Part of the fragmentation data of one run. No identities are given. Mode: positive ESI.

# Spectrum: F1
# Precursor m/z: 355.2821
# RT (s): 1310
       M/Z     I(rel)
   263.202       1000
   337.311        922
   245.278        333
   281.197        241
   267.043        108
   319.178         88
   265.296         77
   299.303         73
   295.252         51
   197.205         43
   285.111         43
   163.111         38
   268.127         33
   255.207         33
   338.369         32
   191.148         32

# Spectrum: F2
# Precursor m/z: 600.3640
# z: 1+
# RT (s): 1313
       M/Z     I(rel)
   390.335       1000
   364.299        421
   459.453        281
   582.501        223
   541.404         82
   211.119         70
   237.097         54
   583.599         52

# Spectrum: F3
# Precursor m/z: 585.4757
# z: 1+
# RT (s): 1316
       M/Z     I(rel)
   133.086       1000
   177.112        259
   134.089        246
   178.115         83
   372.231         62
   371.227         54
   123.117         47
   216.123         36

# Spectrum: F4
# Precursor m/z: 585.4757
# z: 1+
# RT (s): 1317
       M/Z     I(rel)
   372.255       1000
   371.262        884
   568.490        477
   177.044         32

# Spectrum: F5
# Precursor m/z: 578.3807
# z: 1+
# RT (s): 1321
       M/Z     I(rel)
   184.003       1000
   364.250        457
   437.415        167
   560.471        164
   338.243         59
   561.457         49
   518.012         38

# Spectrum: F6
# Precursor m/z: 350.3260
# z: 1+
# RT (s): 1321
       M/Z     I(rel)
   271.205       1000
   169.185        986
   250.719        970
   191.196        849
   100.879        818
   266.954        786

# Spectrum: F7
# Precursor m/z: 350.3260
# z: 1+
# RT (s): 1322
       M/Z     I(rel)
   333.344       1000
   332.393        838
   324.666        260
   287.289        239
   140.064        204
   290.245        169
   294.113        168
   265.179        149
   235.193        141
   177.141        103
   180.986         99
   315.194         97
   151.020         89
   196.108         86
   275.224         84
   306.224         81
   313.852         81
   308.258         78
   210.051         77
   212.142         76
   260.220         73
   204.249         64
   202.257         63
   201.206         60
   295.218         56
   146.116         55
   276.280         53
   121.982         51

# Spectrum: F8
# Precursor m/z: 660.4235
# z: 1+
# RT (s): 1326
       M/Z     I(rel)
   183.999       1000
   642.551        209
   601.542        128
   519.386         67
   628.392         47
   600.464         38
   617.505         37
   562.563         34
   477.528         32

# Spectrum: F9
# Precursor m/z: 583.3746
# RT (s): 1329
       M/Z     I(rel)
   433.068       1000
   476.359        758
   375.964        629
   476.982        472
   533.359        292
   541.417        274
   534.072        241
   216.145        216
   383.467        198
   565.484        170
   442.478        168
   523.403         91
   326.111         86
   347.776         85
   517.587         85
   566.500         85
   489.367         83
   184.171         73
   334.898         73
   343.371         71
   382.452         63
   397.798         56
   570.531         50
   457.462         49
   525.595         45
   486.441         43
   313.276         42
   485.387         41

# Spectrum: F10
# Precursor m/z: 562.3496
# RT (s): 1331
       M/Z     I(rel)
   390.301       1000
   544.391        141
   364.288        104
   172.959         36

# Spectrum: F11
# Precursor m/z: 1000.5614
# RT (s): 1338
       M/Z     I(rel)
   982.684       1000
   968.593        552
   425.427        528
   882.649        278
   609.856        251
   591.555        234
   740.648        217
   769.437        178
   722.491        178
   941.561        178
   923.537        175
   369.232        156
   945.790        155
   630.664        146
   860.347        143
   743.458        132
   881.774        130
   744.894        126
   660.457        122
   684.552        118
   835.593        118
   832.587        114
   532.170        112
   914.529        111
   912.619        111
   766.395        107
   902.839        103
   984.860        101

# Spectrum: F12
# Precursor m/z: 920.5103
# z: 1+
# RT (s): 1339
       M/Z     I(rel)
   184.073       1000
   341.304        390
   589.411        169
   661.427        153
   425.325         79
   203.105         70
   652.885         37
   554.149         37
   213.089         36
   231.105         36
   229.085         36
   169.043         35
   126.967         34
   302.010         33
   293.045         32

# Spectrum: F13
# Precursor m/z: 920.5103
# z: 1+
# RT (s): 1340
       M/Z     I(rel)
   902.658       1000
   779.692        520
   589.626        262
   341.363        253
   754.665        215
   675.718        207
   884.818        204
   669.674        200
   613.620        176
   886.765        172
   802.589        157
   631.509        156
   425.521        149
   730.580        135
   661.635        131
   643.627        129
   712.665        118
   888.782        115
   772.689         98
   784.791         95
   766.728         94
   761.633         90
   780.547         88
   595.563         85
   622.530         85
   810.392         81
   705.736         73
   577.589         71

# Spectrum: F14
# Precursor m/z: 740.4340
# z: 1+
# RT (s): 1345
       M/Z     I(rel)
   722.651       1000
   681.592        709
   599.512        532
   622.648        373
   708.691        357
   690.413        299
   668.557        270
   723.724        251
   654.502        246
   656.621        246
   184.105        233
   555.599        186
   704.513        173
   392.331        162
   696.954        133
   619.029        132
   731.140        127
   650.664        105
   439.346        100
   377.209         90
   682.659         87
   691.050         87
   589.625         85
   447.973         74
   553.552         70
   653.378         68
   669.806         63
   472.396         61

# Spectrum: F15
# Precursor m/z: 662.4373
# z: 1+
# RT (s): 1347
       M/Z     I(rel)
   183.992       1000
   644.517        232
   564.453        228
   521.478        130
   630.404        102
   603.337         55
   645.646         39
   477.540         39
   476.435         37
   555.804         36
   299.177         35
   618.740         35
   626.486         30

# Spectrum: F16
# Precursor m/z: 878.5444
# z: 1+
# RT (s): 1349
       M/Z     I(rel)
   860.607       1000
   718.546        677
   594.532        214
   842.580        182
   688.513        155
   732.620        118
   184.025        117
   762.643        113
   844.629        110
   654.567        108
   693.433        104
   640.505         98
   760.564         94
   819.661         93
   704.543         74
   846.664         73
   791.617         62
   575.575         58
   676.570         57
   737.511         55
   834.582         55
   826.199         54
   579.559         49
   689.506         49
   675.594         49
   515.354         46
   580.364         46
   726.579         46

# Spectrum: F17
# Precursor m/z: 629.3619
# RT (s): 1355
       M/Z     I(rel)
   570.428       1000
   184.046        540
   611.540        533
   612.609        527
   569.359        375
   415.390        227
   390.353        212
   416.430        179
   610.737        166
   571.500        160
   488.542        153
   341.387        139
   391.439        124
   585.322         90
   364.360         75
   263.168         69
   555.544         63
   277.329         61
   531.452         50
   505.561         49
   325.126         48
   487.424         46
   362.337         45
   530.553         45
   549.622         43
   460.398         41
   595.270         41
   462.518         41

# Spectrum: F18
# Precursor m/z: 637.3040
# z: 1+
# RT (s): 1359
       M/Z     I(rel)
   581.243       1000
   525.180        385
   393.087        158
   637.306        134
   337.024         68
   469.117         44

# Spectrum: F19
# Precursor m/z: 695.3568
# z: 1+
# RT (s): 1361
       M/Z     I(rel)
   677.404       1000
   184.032        416
   645.415        306
   597.617        233
   554.527        194
   571.514        182
   635.463        144
   659.630        140
   663.592        137
   686.454        117
   637.580        117
   568.913        110
   569.710        109
   341.296         84
   492.689         84
   596.059         83
   449.437         75
   636.504         72
   661.533         72
   660.434         69
   418.260         65
   662.579         65
   429.349         65
   652.588         64
   545.477         62
   427.181         62
   373.269         55
   583.517         54

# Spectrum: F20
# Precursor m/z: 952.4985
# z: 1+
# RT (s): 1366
       M/Z     I(rel)
   519.441       1000
   642.521        413
   934.668        386
   811.570        367
   341.335        364
   563.477        293
   660.583        291
   834.557        253
   425.401        243
   545.566        187
   549.530        179
   668.515        177
   704.677        175
   654.452        138
   465.535        136
   477.486        122
   531.483         97
   878.613         96
   816.439         90
   672.622         88
   918.700         88
   661.579         87
   491.545         75
   737.606         73
   692.684         71
   920.663         70
   600.512         70
   395.409         68

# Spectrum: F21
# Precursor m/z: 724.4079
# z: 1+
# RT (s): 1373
       M/Z     I(rel)
   706.572       1000
   364.425        763
   692.393        354
   361.318        307
   583.376        287
   674.589        244
   341.392        203
   665.620        182
   637.396        173
   184.016        170
   651.637        147
   675.558        146
   688.620        135
   694.573        134
   539.589        131
   705.703        120
   638.595        101
   656.567        100
   606.577         88
   707.698         88
   652.671         82
   626.572         73
   690.731         69
   716.209         68
   439.485         65
   591.070         57
   481.575         56
   660.619         55

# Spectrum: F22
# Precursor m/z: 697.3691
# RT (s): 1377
       M/Z     I(rel)
   581.242       1000
   637.304        902
   184.073        266
   659.292        116
   525.182         92
   577.520         52
   341.303         51
   599.505         43
   683.110         41
   660.286         34
   311.367         32
   145.152         31
   380.184         31
   586.427         31

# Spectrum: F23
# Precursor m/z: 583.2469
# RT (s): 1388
       M/Z     I(rel)
   583.248       1000
   527.185        440
   526.183        106
   394.089         68
   395.091         68
   471.122         42
   393.087         26
   338.027         25
   470.120         23
   339.027         22
   337.023         19

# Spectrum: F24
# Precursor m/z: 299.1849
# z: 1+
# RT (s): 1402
       M/Z     I(rel)
   299.185       1000
   217.108        645
   235.118        486
   151.024        228
   233.103        182
   135.029        151
   167.019         96
   153.040         47
   169.035         42
   251.113         28

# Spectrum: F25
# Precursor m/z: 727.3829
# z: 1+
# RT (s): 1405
       M/Z     I(rel)
   184.073       1000
   669.330        945
   613.269        649
   369.182        248
   557.203        169
   727.382         84
   146.126         47
   465.691         46
   321.900         45
   277.968         42
   167.203         40
   258.710         39

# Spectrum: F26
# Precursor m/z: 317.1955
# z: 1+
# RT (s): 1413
       M/Z     I(rel)
   271.303       1000
   257.288        628
   261.158        372
   148.943        320
   273.298        224
   191.101        217
   143.112        205
   137.105        188
   281.100        185
   208.966        161
   172.120        141
   211.146        136
   187.207        123
   180.066        108
   139.125         88
   276.187         83
   275.148         80
   300.200         77
   157.136         71
   277.101         63
   214.809         41
   199.141         37

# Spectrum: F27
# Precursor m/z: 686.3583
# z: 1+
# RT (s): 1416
       M/Z     I(rel)
   668.559       1000
   669.522        857
   545.484        634
   184.084        472
   643.580        335
   627.515        251
   459.421        197
   654.628        186
   441.465        165
   650.576        159
   535.577        141
   628.579        130
   561.345        127
   564.247        114
   636.664        106
   563.556        101
   526.316        100
   582.565         97
   431.211         95
   677.679         89
   440.428         87
   436.657         85
   534.271         79
   620.519         78
   642.202         75
   625.566         71
   527.686         71
   575.619         66

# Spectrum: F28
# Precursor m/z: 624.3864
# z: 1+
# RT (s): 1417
       M/Z     I(rel)
   341.302       1000
   483.483        314
   606.439        146
   482.404        100
   581.387        100
   464.399         45
   501.464         32

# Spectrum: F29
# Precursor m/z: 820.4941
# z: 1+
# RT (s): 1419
       M/Z     I(rel)
   802.665       1000
   364.258        983
   679.549        248
   457.291        139
   266.316        123
   702.453        117
   536.422        110
   788.705        108
   761.630        100
   784.572        100
   580.341         98
   648.593         70
   635.679         68
   466.222         66
   297.142         59
   770.598         50
   184.063         50
   420.330         48
   803.795         46
   661.681         44
   562.370         40
   697.535         39
   438.369         38
   339.248         38
   660.493         37
   722.531         36
   448.014         36
   296.145         36

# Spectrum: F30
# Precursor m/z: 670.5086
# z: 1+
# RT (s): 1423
       M/Z     I(rel)
   284.266       1000
   283.263        955
   615.275        113
   133.086         98
   370.185         64
   559.212         55
   371.189         51
   184.073         49
   369.182         32

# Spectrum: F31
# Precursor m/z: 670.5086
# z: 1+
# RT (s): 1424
       M/Z     I(rel)
   654.629       1000
   284.292        256
   283.281        236
   615.426        184
   653.774         89
   614.455         32

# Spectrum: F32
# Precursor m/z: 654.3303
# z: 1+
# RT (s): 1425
       M/Z     I(rel)
   184.073       1000
   173.081        425
   283.263        387
   284.267        185
   392.291         76
   471.346         73
   478.197         71
   507.895         62
   112.929         62
    90.964         60
    91.936         58
   288.734         57
   186.081         54
   216.110         51

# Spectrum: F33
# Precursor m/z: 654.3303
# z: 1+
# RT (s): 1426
       M/Z     I(rel)
   637.388       1000
   636.369        290
   392.276        256
   283.269        233
   513.373        177
   284.297        144
   356.252        103
   564.636         91
   594.435         72
   609.502         71
   595.548         67
   526.354         62
   622.457         58
   556.544         55
   184.033         53
   370.122         53
   388.118         52
   608.470         52
   477.302         46
   596.497         41
   469.431         39
   476.329         33
   547.884         31
   619.361         31
   390.377         31

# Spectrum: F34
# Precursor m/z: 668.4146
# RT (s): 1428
       M/Z     I(rel)
   613.389       1000
   369.265        102
   557.333         88
   618.337         42
   184.059         40
   622.521         38
   609.478         35
   650.548         34
   518.534         31

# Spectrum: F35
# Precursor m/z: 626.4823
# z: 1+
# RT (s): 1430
       M/Z     I(rel)
   609.638       1000
   283.298        464
   609.025        117
   485.463         53

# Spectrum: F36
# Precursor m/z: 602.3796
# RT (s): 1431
       M/Z     I(rel)
   364.336       1000
   239.133        246
   584.508        168
   461.479         90
   559.423         70

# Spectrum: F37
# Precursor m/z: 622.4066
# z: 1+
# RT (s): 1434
       M/Z     I(rel)
   184.031       1000
   481.440        142
   604.438        124
   392.374         72

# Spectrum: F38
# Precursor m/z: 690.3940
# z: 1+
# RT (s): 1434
       M/Z     I(rel)
   184.073       1000
   499.339        943
   549.375        682
   477.356        477
   137.060        170
   120.966        155
   164.008        132
   597.315        125
   567.387        124
   341.304        100
   443.253         81
   185.077         51
   209.078         49
   102.091         47
   125.000         42
   461.259         39
   202.106         38
   123.116         36
   313.043         35
   517.351         31

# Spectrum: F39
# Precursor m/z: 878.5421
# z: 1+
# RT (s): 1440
       M/Z     I(rel)
   860.610       1000
   718.535        637
   688.533        478
   726.536        323
   732.572        293
   689.546        280
   700.649        126
   183.991        111
   819.570         94
   594.537         92
   714.645         87
   842.659         73
   646.481         67
   693.648         57
   844.691         57
   660.636         55
   846.677         53
   478.517         48
   737.700         44
   706.627         40
   696.646         35
   834.763         31
   450.291         31

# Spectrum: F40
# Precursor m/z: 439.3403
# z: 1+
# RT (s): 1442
       M/Z     I(rel)
   395.356       1000
   421.458        193
   422.429         98
   381.438         78
   341.408         74
   137.123         74
   379.331         59
   109.005         59
    98.973         51
   431.001         45
    95.093         37
   403.333         32
   111.081         31
   430.190         31

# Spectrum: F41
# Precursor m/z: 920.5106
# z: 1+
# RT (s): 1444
       M/Z     I(rel)
   184.073       1000
   341.304        292
   425.326        166
   589.407         36
   155.009         35

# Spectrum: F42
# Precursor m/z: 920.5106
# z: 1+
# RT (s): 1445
       M/Z     I(rel)
   902.575       1000
   341.258        393
   425.403        311
   884.651        199
   779.656        159
   604.591        148
   802.616        121
   861.681        120
   730.588        119
   620.555        111
   888.580        105
   589.483         98
   392.319         96
   735.718         67
   903.588         64
   477.451         61
   603.844         59
   862.644         58
   784.521         57
   886.636         57
   559.569         57
   621.969         57
   859.911         56
   465.408         54
   848.691         52
   632.537         51
   682.550         51
   566.401         50

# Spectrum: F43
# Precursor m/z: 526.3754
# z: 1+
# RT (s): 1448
       M/Z     I(rel)
   508.492       1000
   184.061        138
   465.356        115
   185.038         70
   186.059         43
   509.513         43
   506.582         38

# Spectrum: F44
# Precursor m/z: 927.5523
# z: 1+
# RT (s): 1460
       M/Z     I(rel)
   864.686       1000
   866.648        350
   782.620        216
   851.695        149
   699.513        100
   567.442         83
   565.426         74
   850.683         69
   736.663         61
   453.361         42
   709.525         35
   836.748         33
   451.422         32
   282.194         31
   909.650         31

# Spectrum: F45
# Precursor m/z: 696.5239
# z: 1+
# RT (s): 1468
       M/Z     I(rel)
   679.536       1000
   309.300        401
   678.589        133
   555.525         59
   664.521         40

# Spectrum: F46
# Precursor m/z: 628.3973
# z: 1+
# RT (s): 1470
       M/Z     I(rel)
   390.320       1000
   239.096        191
   610.540        153
   487.486        112
   585.430         46
   611.644         34

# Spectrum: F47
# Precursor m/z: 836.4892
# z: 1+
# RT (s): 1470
       M/Z     I(rel)
   184.073       1000
   653.474        414
   313.274        221
   535.360        102
   163.075         91
   367.284         91
   505.349         49
   777.472         44
   121.064         44
   653.609         40
   187.075         33
   177.091         32

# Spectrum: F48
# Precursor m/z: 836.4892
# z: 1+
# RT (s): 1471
       M/Z     I(rel)
   651.736       1000
   818.671        979
   777.638        607
   505.560        368
   695.644        362
   640.575        221
   543.599        205
   549.565        184
   535.498        179
   628.509        177
   646.502        148
   676.532        148
   654.554        146
   658.500        119
   666.538        115
   364.330        111
   800.617        102
   184.054        100
   411.484         99
   804.663         99
   677.602         92
   690.575         91
   531.589         90
   653.510         74
   786.710         70
   672.565         68
   792.718         62
   647.636         59

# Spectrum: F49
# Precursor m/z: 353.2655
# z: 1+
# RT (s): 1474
       M/Z     I(rel)
   335.348       1000
   109.089        383
   336.315        278
   123.156        219
   293.291        217
   191.226        211
   275.347        194
   125.122        184
   317.340        171
   165.212        135
   195.050        127
   193.227        111
   297.352        105
   139.162         98
   145.147         81
   311.316         73
   163.021         73
   291.345         70
   269.126         66
   290.317         63
   211.108         60
   127.130         56
   179.188         54
    85.028         53
   177.794         52
   155.166         50
   237.101         49
   133.109         48

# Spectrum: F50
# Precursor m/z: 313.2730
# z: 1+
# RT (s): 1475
       M/Z     I(rel)
   257.255       1000
   239.215        741
    95.052        258
    81.015        245
   109.051        219
   123.114        207
    83.030        177
   221.228        140
    97.128        131
   137.083        111
   125.097        105
    85.072         63
   165.169         60
   111.062         58
   253.235         57
    71.087         53
   295.300         45
   267.312         35

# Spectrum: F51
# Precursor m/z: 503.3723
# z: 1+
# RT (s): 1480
       M/Z     I(rel)
   341.336       1000
   443.371        587
   219.038        457
   485.186        362
   461.344        359
   486.346        296
   362.180        121
   135.092         93
   448.360         91
   173.056         89
   131.016         85
   201.222         84
   429.328         81
   163.018         81
   481.186         66
   377.123         60
   439.901         58
   459.247         55
   405.423         50
   494.885         48
   439.248         45
   306.150         43
   266.128         41
   331.264         40
   165.080         40
   281.156         39
   467.343         38
   489.007         37

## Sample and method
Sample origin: Papio anubis
Mass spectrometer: LTQ Orbitrap Velos (Thermo Scientific)
Material: fetal cardiac tissue
Dataset: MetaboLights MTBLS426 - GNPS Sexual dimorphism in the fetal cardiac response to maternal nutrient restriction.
